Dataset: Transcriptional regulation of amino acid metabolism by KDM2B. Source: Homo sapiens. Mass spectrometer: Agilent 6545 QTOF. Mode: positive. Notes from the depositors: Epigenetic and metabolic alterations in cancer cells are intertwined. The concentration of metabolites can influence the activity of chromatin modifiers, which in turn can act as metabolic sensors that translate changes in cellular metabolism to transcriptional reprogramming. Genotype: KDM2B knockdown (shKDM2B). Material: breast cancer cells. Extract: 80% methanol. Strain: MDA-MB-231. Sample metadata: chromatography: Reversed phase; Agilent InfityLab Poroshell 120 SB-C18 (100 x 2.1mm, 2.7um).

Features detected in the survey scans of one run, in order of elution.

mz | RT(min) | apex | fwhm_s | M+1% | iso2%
194.007 | 6.87 | 3.4e5 | 227 | - | -
307.132 | 6.87 | 1.6e5 | 4 | - | -
194.117 | 6.88 | 4.5e5 | 9 | - | -
229.107 | 6.88 | 1.4e5 | 103 | - | -
290.159 | 6.89 | 1.2e6 | 29 | 15 | -
327.201 | 6.89 | 5.4e5 | 7 | 16 | -
332.206 | 6.89 | 4.0e5 | 12 | - | -
372.259 | 6.89 | 2.6e5 | 7 | 23 | -
457.112 | 6.90 | 5.8e5 | 4 | 21 | -
358.206 | 6.90 | 3.1e5 | 7 | 16 | -
97.065 | 6.90 | 2.9e5 | 34 | - | -
609.273 | 6.95 | 3.6e5 | 4 | 30 | -
280.175 | 6.96 | 1.5e5 | 8 | - | -
262.164 | 6.97 | 6.0e5 | 67 | - | -
202.086 | 6.97 | 3.8e5 | 4 | - | -
243.133 | 6.97 | 3.1e5 | 4 | - | -
328.142 | 6.97 | 2.7e5 | 4 | 27 | -
86.060 | 6.97 | 2.6e5 | 184 | - | -
178.086 | 6.97 | 1.9e5 | 34 | - | -
219.112 | 6.99 | 1.3e6 | 4 | - | -
166.143 | 6.99 | 1.3e6 | 5 | - | -
131.107 | 6.99 | 5.4e5 | 6 | - | -
248.148 | 6.99 | 3.5e5 | 117 | - | -
95.086 | 7.01 | 5.4e5 | 11 | - | -
639.934 | 7.01 | 4.6e5 | 4 | - | -
276.180 | 7.01 | 3.6e5 | 17 | - | -
533.612 | 7.01 | 1.9e5 | 4 | - | -
533.445 | 7.01 | 1.7e5 | 4 | 68 | -
246.133 | 7.01 | 1.5e5 | 10 | - | -
640.133 | 7.02 | 4.3e5 | 5 | - | -
799.663 | 7.02 | 3.9e5 | 6 | 72 | -
180.080 | 7.02 | 3.2e5 | 22 | - | -
799.412 | 7.02 | 2.9e5 | 6 | 148 | -
639.731 | 7.02 | 2.6e5 | 5 | 23 | -
640.333 | 7.02 | 2.5e5 | 4 | - | -
450.760 | 7.03 | 2.2e5 | 4 | 50 | -
232.154 | 7.06 | 3.6e5 | 50 | 10 | -
125.039 | 7.07 | 2.2e5 | 308 | - | -
194.117 | 7.08 | 4.6e5 | 4 | - | -
240.086 | 7.09 | 2.2e5 | 27 | - | -
192.101 | 7.11 | 5.7e5 | 26 | - | -
387.260 | 7.12 | 1.7e5 | 5 | - | -
194.175 | 7.14 | 8.2e5 | 3 | - | -
766.854 | 7.15 | 9.2e5 | 4 | 74 | -
166.143 | 7.15 | 6.3e5 | 5 | - | -
131.107 | 7.15 | 2.2e5 | 4 | - | -
200.201 | 7.15 | 1.7e5 | 78 | - | -
302.207 | 7.16 | 6.0e5 | 4 | 15 | -
721.355 | 7.16 | 2.7e5 | 4 | 66 | -
350.083 | 7.16 | 1.9e5 | 7 | - | -
152.070 | 7.18 | 1.7e5 | 434 | - | -
301.187 | 7.19 | 7.1e5 | 5 | 35 | -
951.689 | 7.19 | 1.7e5 | 6 | - | -
246.133 | 7.19 | 1.7e5 | 6 | - | -
364.188 | 7.20 | 3.1e5 | 4 | 17 | -
307.132 | 7.20 | 3.0e5 | 9 | 16 | -
951.286 | 7.20 | 2.3e5 | 6 | - | -
951.488 | 7.20 | 2.1e5 | 7 | - | -
679.779 | 7.20 | 1.6e5 | 3 | - | -
278.159 | 7.21 | 3.2e5 | 52 | - | -
380.184 | 7.21 | 3.0e5 | 4 | 15 | -
951.085 | 7.21 | 1.7e5 | 6 | 35 | -
210.134 | 7.22 | 3.0e5 | 4 | - | -
457.265 | 7.22 | 2.9e5 | 5 | 24 | -
483.272 | 7.22 | 2.3e5 | 6 | - | -
138.091 | 7.22 | 2.2e5 | 34 | - | -
643.693 | 7.24 | 2.9e5 | 5 | 91 | -
109.101 | 7.24 | 2.7e5 | 23 | - | -
145.122 | 7.24 | 2.3e5 | 6 | - | -
306.191 | 7.25 | 6.1e5 | 44 | - | -
459.254 | 7.25 | 2.7e5 | 4 | 21 | -
483.022 | 7.25 | 2.1e5 | 5 | 68 | -
258.133 | 7.25 | 1.5e5 | 34 | - | -
136.076 | 7.26 | 3.3e5 | 3 | - | -
294.191 | 7.27 | 6.3e5 | 74 | - | -
143.106 | 7.27 | 1.8e5 | 33 | - | -
668.341 | 7.27 | 1.8e5 | 6 | 65 | -
254.102 | 7.28 | 5.5e5 | 4 | - | -
243.133 | 7.31 | 5.6e5 | 4 | - | -
587.235 | 7.33 | 6.1e5 | 4 | 30 | 6
316.175 | 7.33 | 2.1e5 | 46 | - | -
341.116 | 7.37 | 2.0e5 | 5 | - | -
166.086 | 7.37 | 1.7e5 | 20 | - | -
203.138 | 7.38 | 1.8e5 | 5 | - | -
307.132 | 7.39 | 2.8e5 | 5 | - | -
509.025 | 7.40 | 2.3e5 | 4 | - | -
678.029 | 7.40 | 1.6e5 | 4 | 129 | -
455.736 | 7.40 | 1.6e5 | 4 | 79 | -
508.774 | 7.40 | 1.5e5 | 5 | 71 | -
176.143 | 7.41 | 1.5e5 | 24 | - | -
402.233 | 7.43 | 3.6e5 | 4 | 22 | -
314.710 | 7.44 | 7.3e5 | 4 | 29 | -
371.227 | 7.44 | 6.0e5 | 5 | 17 | -
416.284 | 7.44 | 3.6e5 | 5 | 21 | -
523.280 | 7.44 | 2.7e5 | 5 | - | -
432.261 | 7.44 | 2.4e5 | 5 | - | -
523.029 | 7.44 | 2.3e5 | 5 | 70 | -
697.035 | 7.45 | 2.6e5 | 4 | 106 | -
136.062 | 7.45 | 2.5e5 | 11 | - | -
344.715 | 7.45 | 2.1e5 | 4 | - | -
